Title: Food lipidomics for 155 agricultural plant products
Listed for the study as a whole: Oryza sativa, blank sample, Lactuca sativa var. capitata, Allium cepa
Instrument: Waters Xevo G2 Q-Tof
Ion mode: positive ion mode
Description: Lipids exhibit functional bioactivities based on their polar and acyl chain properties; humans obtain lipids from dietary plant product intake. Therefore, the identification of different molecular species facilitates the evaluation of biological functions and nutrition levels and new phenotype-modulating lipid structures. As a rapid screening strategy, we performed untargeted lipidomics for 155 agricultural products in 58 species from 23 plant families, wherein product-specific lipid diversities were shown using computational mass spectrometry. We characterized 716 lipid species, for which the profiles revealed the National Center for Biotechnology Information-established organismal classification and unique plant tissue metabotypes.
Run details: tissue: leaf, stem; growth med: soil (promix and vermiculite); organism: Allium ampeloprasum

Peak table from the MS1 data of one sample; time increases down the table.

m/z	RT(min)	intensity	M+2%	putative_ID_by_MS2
639.4951	4.81	3.8e3	-
838.6332	4.81	2.3e3	-
676.5748	4.81	1.8e3	-
599.5010	4.86	3.9e3	-
484.5059	4.86	2.1e3	-
762.5945	4.86	1.6e3	-
891.5245	4.92	2.3e4	-
890.5140	4.92	5.3e3	-
896.6722	4.92	1.7e3	-
544.5088	4.97	7.5e4	-	C36H66NO2+
788.6143	4.97	1.2e4	10	PC 36:1, C44H86NO8P [M+H]+
602.5632	4.97	6.4e3	11
789.6171	4.97	5.6e3	-
1436.0254	4.97	1.9e3	-
785.5886	4.99	1.9e3	-
570.5234	5.00	1.4e4	-	FA 30:1 amide of tyramine, C38H67NO2 [M+H]+
772.5839	5.03	6.0e3	-
909.5351	5.03	4.0e3	-
681.4819	5.03	3.8e3	-
830.6686	5.03	3.5e3	-
756.5519	5.03	2.5e3	-
610.5397	5.07	1.6e5	11	DG 34:2, C37H68O5 [M+NH4]+
313.2735	5.07	1.6e4	-
593.5126	5.07	8.2e3	-
615.4960	5.07	8.0e3	-
651.5653	5.07	3.0e3	-
908.5288	5.07	2.5e3	-
624.5573	5.07	2.1e3	-
575.5028	5.10	1.4e4	-
925.5261	5.10	1.8e3	-
636.5560	5.12	3.6e4	-	C39H74NO5+
814.6325	5.12	1.4e4	12	PC 38:2, C46H88NO8P [M+H]+
565.5655	5.12	1.3e4	-
479.4811	5.12	1.2e4	-
844.6062	5.12	4.1e3	-
553.4407	5.12	2.1e3	-
554.4422	5.12	1.6e3	-
885.5509	5.16	3.1e4	19
601.5131	5.16	2.5e3	-
951.5939	5.16	2.0e3	-
894.7008	5.20	2.3e3	-
893.5410	5.23	7.6e5	37
894.4326	5.23	8.8e3	-
894.6386	5.23	5.2e3	-
937.5374	5.23	2.8e3	-
892.5337	5.24	9.6e4	-
570.4430	5.26	4.7e3	-
891.5245	5.26	3.9e3	-
938.5354	5.26	3.7e3	19
846.7044	5.26	2.2e3	-
844.6863	5.28	2.6e4	21	C48H93NO10 [M+H]+
907.5199	5.28	4.8e3	46
798.6067	5.28	1.5e3	-
552.4312	5.31	2.6e4	-
814.6316	5.31	4.7e3	-
782.5689	5.34	4.2e3	-
786.5994	5.34	2.7e3	-
845.5979	5.34	1.9e3	-
784.5813	5.34	1.7e3	-
758.5683	5.35	6.0e3	-	PC 34:2, C42H80NO8P [M+H]+
872.5774	5.35	3.9e3	-
844.6049	5.35	3.5e3	-
509.5315	5.35	3.3e3	-
852.6654	5.35	2.6e3	17
840.6440	5.36	3.8e3	-
612.5556	5.38	1.8e4	-	C37H74NO5+
577.5207	5.38	1.9e3	-
760.5848	5.38	1.5e3	-
313.2753	5.38	1.5e3	-
784.6590	5.40	8.3e3	-
554.4396	5.40	2.8e3	-
749.6198	5.43	1.4e4	13
535.4293	5.43	1.4e4	8
841.6548	5.43	1.9e3	-
827.6779	5.43	1.9e3	-
766.6463	5.43	1.6e3	-
630.5934	5.46	2.6e4	-
602.5510	5.46	7.2e3	-
974.7316	5.46	4.2e3	-
572.5394	5.48	4.6e5	9	C38H70NO2+
1144.0736	5.48	9.4e4	-
858.7038	5.48	3.6e3	-
800.6165	5.51	2.9e4	-	PE 40:2, C45H86NO8P [M+H]+
1465.0754	5.51	2.6e4	72
802.6265	5.51	4.6e3	-
1464.0702	5.51	4.5e3	-
893.5426	5.55	7.9e4	39
638.5711	5.55	1.3e4	-
892.5352	5.55	9.3e3	-
872.5803	5.55	6.6e3	-
551.4219	5.58	2.0e3	-
664.5880	5.60	2.2e3	-
593.5960	5.62	2.7e3	-
784.5851	5.62	1.7e3	-
828.6712	5.63	9.1e3	19
854.6862	5.64	3.7e4	21	C53H92NO7+
859.6407	5.64	2.1e3	-
817.6710	5.64	2.0e3	-
872.6339	5.66	6.9e3	-
915.5678	5.66	2.1e3	-
554.4389	5.66	1.6e3	-
682.6339	5.67	2.0e4	12
1002.7637	5.67	5.7e3	-
978.7574	5.67	3.7e3	-
652.6245	5.67	2.9e3	-
907.5995	5.67	1.9e3	-
844.6157	5.67	1.8e3	-
873.5752	5.68	1.8e3	-
586.5556	5.72	1.3e4	-
816.6600	5.72	4.5e3	-
783.5732	5.72	1.6e3	-
872.7202	5.74	2.2e4	18	C50H97NO10 [M+H]+
826.6336	5.74	4.3e3	-
710.6645	5.74	2.0e3	-
759.5734	5.76	2.6e3	-
842.6706	5.78	1.7e4	14	PC 40:2, C48H92NO8P [M+H]+
814.6339	5.78	7.7e3	-
869.5615	5.78	6.4e3	-
887.5691	5.78	4.5e3	24
888.5630	5.78	1.9e3	11
870.5626	5.79	3.8e3	-
873.6466	5.81	3.5e3	-
1026.7816	5.81	2.6e3	-
1052.7797	5.83	1.5e4	24
558.5265	5.83	3.0e3	-
540.5186	5.83	1.5e3	-
830.6878	5.85	5.1e4	16	C51H92NO7+
804.6719	5.85	2.3e4	14
395.3668	5.85	5.3e3	-
369.3511	5.85	3.4e3	-
684.6492	5.85	2.9e3	-
831.6897	5.87	2.9e4	5
401.2902	5.87	3.7e3	-
901.5487	5.87	2.3e3	29
868.6775	5.89	2.3e3	-
666.6390	5.92	4.0e4	-
798.6386	5.92	6.2e3	12
668.6452	5.92	4.7e3	-
604.5318	5.92	2.5e3	-
1161.5321	5.92	1.7e3	-
856.7021	5.95	9.5e4	-	*OCC1OC(OC2CCC3(C)C(=CCC4C3CCC3(C)C(C(C)CCC(CC)C(C)C)CCC43)C2)C(O)C(O)C1O with * = one 18:2 acyl chain, C53H90O7 [M+NH4]+
397.3821	5.95	4.2e3	-
600.5709	5.98	2.2e5	10	C40H74NO2+
658.6246	5.98	1.9e4	-
630.5823	5.98	4.5e3	-
1160.5484	5.98	1.7e3	-
828.6470	6.02	6.4e4	-	PE 42:2, C47H90NO8P [M+H]+
818.6871	6.02	4.0e4	13	C50H92NO7+
747.6055	6.02	5.6e3	18
383.3673	6.02	5.1e3	-
1002.7718	6.02	4.7e3	-
562.4926	6.05	5.0e3	-
747.6129	6.05	4.9e3	21
871.5722	6.08	9.5e5	18
872.6620	6.08	9.3e3	-
872.4542	6.08	6.6e3	-
648.6093	6.08	5.7e3	-
784.6569	6.08	2.7e3	-
668.6548	6.11	1.7e4	-
844.7028	6.11	5.1e3	-
872.4040	6.11	2.4e3	-
870.5577	6.11	1.5e3	-
832.7007	6.16	1.9e5	19	Sitoindoside I, C51H90O7 [M+NH4]+
397.3821	6.16	2.9e4	5
782.6413	6.16	6.0e3	-
569.4348	6.16	5.9e3	-
568.4278	6.16	4.3e3	-
680.6533	6.16	2.9e3	-
797.6658	6.16	2.8e3	-
401.2902	6.19	9.4e3	-
837.6610	6.19	2.6e3	-
768.6625	6.21	5.5e4	18
859.5348	6.21	8.5e3	-
870.6928	6.21	8.3e3	22
857.5323	6.21	7.5e3	-
751.6379	6.21	2.3e3	-
858.7151	6.25	1.9e4	16	C53H96NO7+
766.6463	6.25	1.5e4	-
842.6612	6.25	3.8e3	-
408.4576	6.25	1.8e3	-
843.6530	6.28	1.7e3	-
1030.7893	6.31	3.7e3	-
586.5536	6.34	4.2e3	-
391.2844	6.34	1.6e3	-
884.7292	6.35	6.3e3	20
568.5464	6.35	2.3e3	-
648.6073	6.36	3.9e3	14
597.4849	6.36	3.0e3	-
397.3071	6.36	2.8e3	-
1172.8789	6.36	1.9e3	-
597.4914	6.38	2.7e3	-
893.5296	6.39	1.5e3	-
553.4381	6.41	2.3e4	-
694.6676	6.41	8.1e3	-
552.4300	6.42	1.1e4	-
632.5574	6.45	1.7e3	-
846.7179	6.47	1.8e3	-
620.5600	6.49	3.5e3	-
780.6247	6.49	2.3e3	-
599.5023	6.52	4.4e3	11
